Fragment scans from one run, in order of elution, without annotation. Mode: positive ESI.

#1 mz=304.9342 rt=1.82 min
84.971 6; 134.926 7; 142.995 8; 149.014 7; 188.981 15; 190.083 7; 198.960 8; 227.884 12; 230.941 10; 238.887 7; 245.897 7; 250.941 7; 263.909 100; 264.906 9; 264.927 8; 268.898 8; 269.924 9; 276.899 8; 281.920 16; 283.915 8; 287.877 7; 292.892 6

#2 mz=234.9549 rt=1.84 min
83.981 5; 84.969 6; 120.084 5; 121.055 5; 128.066 7; 146.980 5; 159.003 6; 168.928 8; 169.933 7; 170.927 6; 180.928 10; 186.943 10; 187.938 5; 188.983 5; 198.941 7; 200.936 5; 203.943 15; 204.955 6; 205.917 6; 215.922 7; 216.944 17; 234.953 100

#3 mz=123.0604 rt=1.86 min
79.001 15; 80.057 100; 83.035 12; 84.969 21; 88.962 10; 94.999 22; 95.057 11; 96.052 12; 97.012 19; 98.997 6; 103.065 10; 104.004 24; 105.000 9; 105.036 13; 105.078 17; 106.999 13; 113.004 12; 123.060 82

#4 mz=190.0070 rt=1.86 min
75.034 6; 84.967 100; 91.058 6; 102.977 31; 104.007 8; 105.074 5; 120.085 5; 120.968 8; 120.988 7; 134.953 6; 134.980 5; 135.979 5; 136.958 7; 151.043 6; 168.935 5; 170.961 7; 171.967 5; 174.974 12; 186.938 4

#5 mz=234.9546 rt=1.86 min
74.982 5; 86.970 5; 105.082 5; 120.085 5; 131.004 5; 135.015 8; 157.004 4; 166.090 5; 168.929 5; 169.947 6; 170.929 7; 181.972 8; 186.940 9; 187.938 5; 188.948 6; 192.971 8; 195.919 5; 198.936 12; 204.945 6; 206.952 9; 216.944 17; 234.956 100

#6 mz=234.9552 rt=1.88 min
101.983 5; 104.005 7; 116.012 5; 133.073 5; 141.965 6; 168.928 6; 170.965 8; 184.961 8; 194.957 6; 198.935 19; 201.996 6; 205.899 6; 206.908 6; 206.985 6; 212.963 7; 213.929 11; 214.927 6; 216.932 6; 218.946 11; 219.938 6; 227.976 7; 234.953 100

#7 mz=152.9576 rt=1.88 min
79.004 10; 79.061 8; 81.076 7; 87.001 9; 87.966 12; 90.955 10; 97.016 52; 104.003 25; 106.998 31; 111.049 8; 116.939 16; 125.010 10; 133.988 9; 134.062 8; 134.921 6; 134.949 100; 135.955 5; 142.989 22; 149.033 6; 152.957 75

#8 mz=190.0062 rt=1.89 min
84.967 100; 85.972 4; 87.962 4; 89.019 7; 93.045 4; 100.973 4; 102.976 14; 108.956 4; 111.030 4; 113.007 8; 121.973 10; 125.991 10; 144.046 6; 144.991 7; 145.087 5; 148.980 5; 152.964 6; 157.002 4; 168.949 4; 170.967 4; 174.981 7; 186.932 5

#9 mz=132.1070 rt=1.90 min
74.984 8; 79.004 4; 84.967 100; 85.994 6; 90.954 4; 102.978 25; 104.003 23; 105.010 7; 106.966 4; 115.947 3; 118.063 3; 124.980 5; 132.106 6

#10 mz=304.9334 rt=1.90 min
90.957 9; 136.948 9; 142.044 9; 203.945 13; 212.918 8; 227.856 8; 227.891 11; 236.913 8; 237.879 12; 239.937 8; 245.893 26; 248.945 22; 261.923 14; 262.912 8; 263.910 100; 264.903 8; 265.899 11; 266.905 13; 266.945 15; 272.934 10; 281.905 14; 283.882 8

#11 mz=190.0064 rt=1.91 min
84.933 3; 84.945 4; 84.967 100; 90.913 4; 102.976 31; 108.964 3; 112.977 4; 116.010 4; 116.944 4; 120.989 8; 121.973 9; 128.992 4; 131.967 3; 137.007 4; 138.996 4; 147.067 5; 148.068 5; 152.951 4; 156.974 4; 168.932 4; 169.976 5; 170.968 7

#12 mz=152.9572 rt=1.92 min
74.938 9; 78.995 7; 79.004 10; 80.055 8; 81.075 5; 88.965 9; 89.000 5; 92.962 7; 97.000 4; 97.015 14; 106.083 4; 107.000 6; 107.055 10; 110.981 5; 116.940 11; 118.948 6; 128.997 6; 129.026 8; 134.927 4; 134.947 33; 152.957 100

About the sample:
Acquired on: impact
Sample: method: organic extract, LC-MS positive; run type: pooled QC
Study: Leishmania major ear infection Apr 2017
Keywords: cutaneous leishmaniasis, ear
